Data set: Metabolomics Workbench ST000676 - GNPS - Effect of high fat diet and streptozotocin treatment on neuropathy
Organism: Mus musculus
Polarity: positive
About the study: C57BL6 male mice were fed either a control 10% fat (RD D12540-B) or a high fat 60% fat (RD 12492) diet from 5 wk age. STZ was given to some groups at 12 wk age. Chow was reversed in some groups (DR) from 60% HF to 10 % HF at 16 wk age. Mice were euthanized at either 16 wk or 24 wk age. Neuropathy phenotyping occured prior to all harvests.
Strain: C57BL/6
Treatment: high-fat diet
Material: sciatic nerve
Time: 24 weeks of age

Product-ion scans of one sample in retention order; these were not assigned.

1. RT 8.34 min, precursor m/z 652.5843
• <634.6367, 999>
• <617.5474, 416>
• <652.5853, 215>
• <265.2713, 158>
• <339.2899, 123>
• <353.3061, 117>
• <264.2689, 113>
• <616.6267, 91>
• <266.2760, 61>
• <355.3171, 44>

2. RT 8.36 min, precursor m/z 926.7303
• <868.6714, 999>
• <926.7335, 811>
• <866.6211, 119>
• <184.0718, 66>

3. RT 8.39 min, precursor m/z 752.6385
• <752.6393, 999>
• <479.3742, 218>
• <603.5386, 144>
• <453.3528, 139>
• <603.5206, 120>
• <575.4859, 118>
• <361.2812, 118>
• <611.5554, 103>
• <389.3021, 64>
• <709.4861, 46>

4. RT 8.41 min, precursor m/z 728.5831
• <339.2867, 999>
• <390.2778, 549>
• <587.5414, 271>
• <383.3136, 257>
• <623.5043, 109>
• <711.5517, 58>
• <455.3180, 56>
• <710.5449, 45>

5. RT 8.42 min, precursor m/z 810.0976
• <669.6205, 999>
• <419.3495, 873>
• <792.6768, 762>
• <751.4952, 729>
• <750.5933, 631>
• <264.2722, 471>
• <520.4399, 404>
• <630.6063, 400>
• <614.6334, 395>
• <421.3720, 327>

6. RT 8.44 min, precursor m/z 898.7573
• <838.6821, 999>
• <713.6423, 365>
• <815.6908, 86>
• <779.6213, 85>
• <184.0694, 48>
• <837.6906, 44>
• <601.5126, 44>

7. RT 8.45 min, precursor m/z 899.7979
• <841.7163, 999>
• <794.6823, 281>
• <839.6862, 213>
• <184.0736, 140>
• <714.6454, 109>
• <632.6326, 97>
• <812.6816, 63>
• <812.7122, 60>
• <816.6828, 47>

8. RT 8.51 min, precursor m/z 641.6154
• <606.5540, 999>
• <342.3092, 215>
• <340.2930, 210>
• <341.3057, 196>
• <339.2901, 193>
• <624.5662, 84>

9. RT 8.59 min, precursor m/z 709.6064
• <709.6063, 999>
• <604.5270, 209>
• <410.3288, 151>
• <409.3228, 135>
• <411.3363, 105>
• <408.3181, 90>
• <603.5237, 69>
• <412.3381, 62>
• <692.5866, 40>
• <602.5236, 38>

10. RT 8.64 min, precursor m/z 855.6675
• <855.6743, 999>
• <844.6801, 602>
• <714.6476, 465>
• <184.0727, 100>
• <807.5909, 62>
• <713.6421, 48>
• <683.5992, 44>
• <661.6204, 26>

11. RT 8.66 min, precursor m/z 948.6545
• <948.6644, 999>
• <866.6579, 576>
• <807.5782, 49>
• <683.5930, 33>

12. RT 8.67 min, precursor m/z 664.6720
• <646.6491, 999>
• <608.3973, 366>
• <552.3335, 350>
• <264.2705, 347>
• <496.2698, 251>
• <549.4968, 188>
• <495.2660, 158>
• <629.5374, 157>
• <647.5443, 115>
• <551.3109, 86>

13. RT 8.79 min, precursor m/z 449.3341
• <449.3356, 999>
• <59.0626, 575>
• <227.1898, 51>
• <386.3600, 40>
• <222.9139, 30>

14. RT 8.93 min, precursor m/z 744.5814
• <308.2934, 999>
• <339.2892, 835>
• <603.5305, 281>
• <726.5456, 168>
• <727.5455, 57>
• <184.0710, 55>
• <629.5466, 52>

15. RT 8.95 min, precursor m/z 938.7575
• <938.7579, 999>
• <903.7401, 195>
• <920.7896, 158>
• <599.5041, 26>
• <575.5106, 26>
• <623.5040, 23>
• <921.7623, 22>
• <601.5073, 15>
• <885.7305, 14>
• <264.2686, 13>

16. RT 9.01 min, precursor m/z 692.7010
• <692.7015, 999>
• <577.5199, 310>
• <59.0633, 80>
• <413.2624, 57>
• <414.2694, 56>
• <302.1429, 25>
• <301.1359, 13>

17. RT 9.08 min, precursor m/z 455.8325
• <321.2106, 999>
• <455.8303, 400>
• <407.3190, 198>

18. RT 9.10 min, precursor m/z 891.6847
• <891.6890, 999>
• <856.7485, 620>
• <874.7562, 291>
• <576.5059, 287>
• <575.5059, 150>
• <602.5197, 115>
• <618.5186, 113>
• <574.4900, 89>
• <600.5112, 60>
• <601.5226, 58>

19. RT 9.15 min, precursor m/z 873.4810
• <184.0724, 999>
• <185.0749, 296>
• <870.9267, 211>
• <124.9996, 67>
• <609.4684, 41>

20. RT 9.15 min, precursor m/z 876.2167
• <184.0726, 999>
• <185.0759, 339>
• <186.0770, 214>
• <872.7086, 142>
• <873.7172, 135>
• <690.6497, 82>
• <876.2130, 80>

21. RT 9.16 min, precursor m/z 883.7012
• <872.7104, 999>
• <883.7004, 380>
• <835.6157, 105>
• <184.0727, 79>
• <711.6267, 53>
• <873.7091, 47>

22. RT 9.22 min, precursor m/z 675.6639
• <640.6276, 999>
• <360.3517, 218>
• <675.6655, 125>

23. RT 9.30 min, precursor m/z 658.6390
• <640.6298, 999>
• <360.3519, 161>
• <658.6464, 103>

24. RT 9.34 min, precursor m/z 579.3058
• <301.1413, 999>
• <300.2000, 44>

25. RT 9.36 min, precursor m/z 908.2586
• <908.2538, 999>
• <894.6922, 242>
• <895.6971, 177>
• <577.5219, 111>
• <429.0829, 99>
• <872.7858, 89>
• <895.7309, 86>
• <603.5222, 80>
• <59.0626, 58>
• <849.6237, 57>

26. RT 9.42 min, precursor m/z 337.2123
• <59.0621, 999>
• <337.2105, 195>
• <279.0957, 58>

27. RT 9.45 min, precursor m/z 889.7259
• <872.7415, 999>
• <616.5000, 390>
• <590.4863, 376>
• <589.4836, 206>
• <592.4958, 203>
• <615.4974, 195>
• <578.5222, 186>
• <602.5208, 159>
• <576.5074, 154>
• <618.5167, 109>

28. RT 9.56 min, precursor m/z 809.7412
• <578.5217, 999>
• <577.5170, 371>
• <550.4911, 210>
• <549.4864, 80>
• <792.6758, 43>

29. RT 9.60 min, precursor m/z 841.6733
• <600.5072, 999>
• <824.6869, 793>
• <544.4449, 625>
• <574.4922, 490>
• <602.5229, 446>
• <599.5054, 413>
• <543.4426, 360>
• <598.4921, 316>
• <546.4604, 307>
• <573.4896, 267>

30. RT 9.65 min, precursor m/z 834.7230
• <834.7136, 999>
• <577.5181, 540>
• <575.5024, 392>
• <603.5350, 222>
• <817.6922, 38>
• <549.4841, 34>
• <88.1125, 33>
• <561.4538, 30>

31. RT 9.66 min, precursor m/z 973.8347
• <872.7094, 999>
• <886.7252, 813>
• <973.8433, 376>
• <184.0723, 79>
• <938.8321, 52>

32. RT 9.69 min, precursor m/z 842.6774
• <545.4561, 999>
• <571.4720, 799>
• <825.6970, 715>
• <599.5035, 613>
• <547.4722, 571>
• <601.5182, 440>
• <573.4879, 295>
• <597.4888, 244>
• <543.4393, 171>
• <575.4973, 128>

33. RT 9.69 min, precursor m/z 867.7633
• <600.5074, 999>
• <850.7027, 539>
• <570.4598, 514>
• <599.5035, 504>
• <569.4571, 287>
• <546.4601, 197>
• <545.4557, 134>
• <548.4746, 134>
• <572.4755, 128>
• <598.4908, 104>

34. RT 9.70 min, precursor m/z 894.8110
• <877.7259, 999>
• <577.5193, 934>
• <599.4962, 710>
• <597.4846, 683>
• <598.4929, 559>
• <835.6175, 506>
• <603.5358, 433>
• <605.5495, 388>
• <859.7728, 374>
• <575.5040, 330>

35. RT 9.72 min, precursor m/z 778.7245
• <479.4082, 999>
• <481.4239, 886>
• <575.5028, 878>
• <505.4252, 744>
• <589.5179, 604>
• <507.4409, 570>
• <561.4873, 563>
• <493.4244, 477>
• <519.4402, 443>
• <603.5336, 376>

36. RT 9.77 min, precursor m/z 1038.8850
• <1020.8782, 999>
• <1038.8756, 842>
• <620.5945, 172>
• <602.5843, 138>

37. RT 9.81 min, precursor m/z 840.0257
• <580.5305, 999>
• <579.5228, 970>
• <578.5234, 509>
• <822.7159, 103>
• <762.5015, 69>
• <577.5220, 65>
• <184.0733, 65>
• <88.1117, 64>
• <577.4963, 52>
• <608.5652, 49>

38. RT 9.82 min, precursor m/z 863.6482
• <604.5376, 999>
• <603.5320, 419>
• <88.1125, 83>
• <576.5072, 73>
• <846.7303, 56>
• <575.5035, 46>

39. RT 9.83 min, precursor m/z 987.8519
• <900.7418, 999>
• <987.8581, 207>
• <872.7034, 141>
• <886.7251, 78>
• <184.0707, 45>

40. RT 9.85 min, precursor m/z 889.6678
• <889.6776, 999>
• <88.1124, 108>
• <602.5220, 57>
• <601.5213, 38>
• <578.5206, 30>
• <184.0729, 26>
• <604.5344, 25>
• <630.5616, 25>
• <577.5165, 20>
• <576.5078, 15>

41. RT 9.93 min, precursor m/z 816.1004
• <184.0725, 999>
• <575.5110, 64>
• <549.4859, 56>
• <797.6849, 50>
• <543.4448, 43>

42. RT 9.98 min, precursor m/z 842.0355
• <184.0724, 999>
• <575.4954, 528>
• <545.4662, 375>
• <573.4861, 346>
• <599.4957, 315>
• <603.5427, 237>
• <575.5195, 231>
• <339.2873, 118>
• <601.5295, 118>
• <547.4877, 113>

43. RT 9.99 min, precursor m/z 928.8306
• <928.8257, 999>
• <102.1277, 281>
• <599.5050, 17>
• <184.0731, 15>
• <911.7064, 13>

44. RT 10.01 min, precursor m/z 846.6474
• <575.4999, 999>
• <549.4836, 729>
• <573.4841, 709>
• <829.7219, 590>
• <547.4703, 581>
• <548.4759, 423>
• <574.4913, 408>
• <601.5129, 394>
• <572.4766, 347>
• <550.4902, 279>

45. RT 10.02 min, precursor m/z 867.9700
• <523.4716, 999>
• <623.5032, 380>
• <595.4669, 170>
• <601.5213, 148>
• <851.6967, 144>
• <575.4947, 124>
• <311.2387, 110>
• <594.5139, 108>
• <552.5013, 105>
• <595.4918, 96>

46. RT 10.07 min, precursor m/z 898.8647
• <881.7484, 999>
• <601.5084, 734>
• <600.5040, 720>
• <599.4962, 598>
• <598.4897, 447>
• <602.5207, 440>
• <603.5228, 436>
• <597.4865, 185>
• <863.7391, 180>
• <895.9088, 68>

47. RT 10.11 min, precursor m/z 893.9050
• <88.1124, 999>
• <549.4883, 295>
• <89.1154, 274>
• <578.5181, 170>
• <876.7844, 142>
• <606.5540, 140>
• <605.5400, 134>
• <825.6928, 106>
• <620.5278, 83>
• <116.1454, 81>

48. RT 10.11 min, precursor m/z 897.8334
• <880.7439, 999>
• <600.5040, 777>
• <602.5200, 632>
• <598.4897, 625>
• <599.5010, 598>
• <601.5176, 459>
• <597.4868, 451>
• <576.5053, 351>
• <575.5022, 227>
• <862.7355, 186>

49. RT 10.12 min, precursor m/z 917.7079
• <88.1129, 999>
• <917.6986, 610>
• <89.1155, 117>
• <602.5162, 55>

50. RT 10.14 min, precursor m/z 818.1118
• <184.0724, 999>
• <575.5103, 333>
• <521.4631, 307>
• <801.6741, 229>
• <633.5722, 113>
• <547.4793, 105>
• <519.4530, 102>
• <185.0864, 92>
• <576.5265, 86>
• <545.4534, 84>

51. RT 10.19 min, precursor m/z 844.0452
• <184.0735, 999>
• <547.4773, 483>
• <659.5999, 321>
• <573.4795, 300>
• <577.5036, 120>
• <842.0351, 109>
• <577.5410, 60>
• <601.5120, 46>

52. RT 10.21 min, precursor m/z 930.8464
• <930.8425, 999>
• <102.1283, 197>
• <872.7049, 27>
• <74.0984, 20>
• <872.7376, 18>
• <88.1107, 17>
• <184.0760, 12>
• <913.7355, 12>
• <648.6273, 9>
• <102.0938, 9>

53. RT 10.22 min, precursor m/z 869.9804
• <573.4752, 999>
• <184.0713, 864>
• <601.5068, 705>
• <853.6920, 630>
• <855.7249, 505>
• <853.7354, 504>
• <599.4740, 352>
• <600.5181, 282>
• <575.4918, 276>
• <575.5159, 276>

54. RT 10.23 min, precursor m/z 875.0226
• <577.5070, 999>
• <857.7480, 997>
• <576.5035, 965>
• <601.5078, 897>
• <600.5043, 805>
• <575.4958, 801>
• <574.4894, 544>
• <603.5236, 525>
• <602.5199, 438>
• <599.5020, 306>

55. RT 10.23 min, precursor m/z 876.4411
• <577.5081, 999>
• <578.5131, 930>
• <576.5035, 796>
• <602.5139, 757>
• <601.5095, 569>
• <858.7471, 451>
• <575.4943, 438>
• <603.5192, 401>
• <579.5157, 395>
• <859.7531, 341>

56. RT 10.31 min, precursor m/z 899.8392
• <882.7631, 999>
• <602.5214, 856>
• <600.5063, 829>
• <601.5184, 665>
• <599.5032, 631>
• <604.5375, 491>
• <603.5362, 301>
• <626.5237, 289>
• <578.5226, 286>
• <576.5076, 215>

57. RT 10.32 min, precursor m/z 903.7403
• <903.7487, 999>
• <603.5262, 115>
• <604.5312, 109>
• <602.5224, 65>
• <605.5397, 57>
• <606.5434, 41>
• <886.7845, 36>
• <601.5154, 20>
• <623.5009, 10>
• <900.8705, 9>

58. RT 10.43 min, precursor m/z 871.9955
• <184.0723, 999>
• <575.5044, 500>
• <854.7137, 246>
• <574.4953, 245>
• <599.5135, 240>
• <600.5114, 230>
• <601.5341, 211>
• <573.4845, 167>
• <854.7465, 137>
• <577.5188, 132>

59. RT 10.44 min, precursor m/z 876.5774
• <577.5117, 999>
• <576.5063, 945>
• <602.5225, 941>
• <603.5259, 923>
• <578.5212, 802>
• <579.5248, 701>
• <575.5030, 392>
• <601.5191, 311>
• <859.7675, 301>
• <605.5417, 133>

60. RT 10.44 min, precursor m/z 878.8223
• <579.5209, 999>
• <578.5156, 972>
• <604.5286, 766>
• <577.5092, 598>
• <605.5340, 567>
• <603.5237, 524>
• <580.5281, 499>
• <581.5274, 336>
• <861.7744, 240>
• <576.5046, 234>
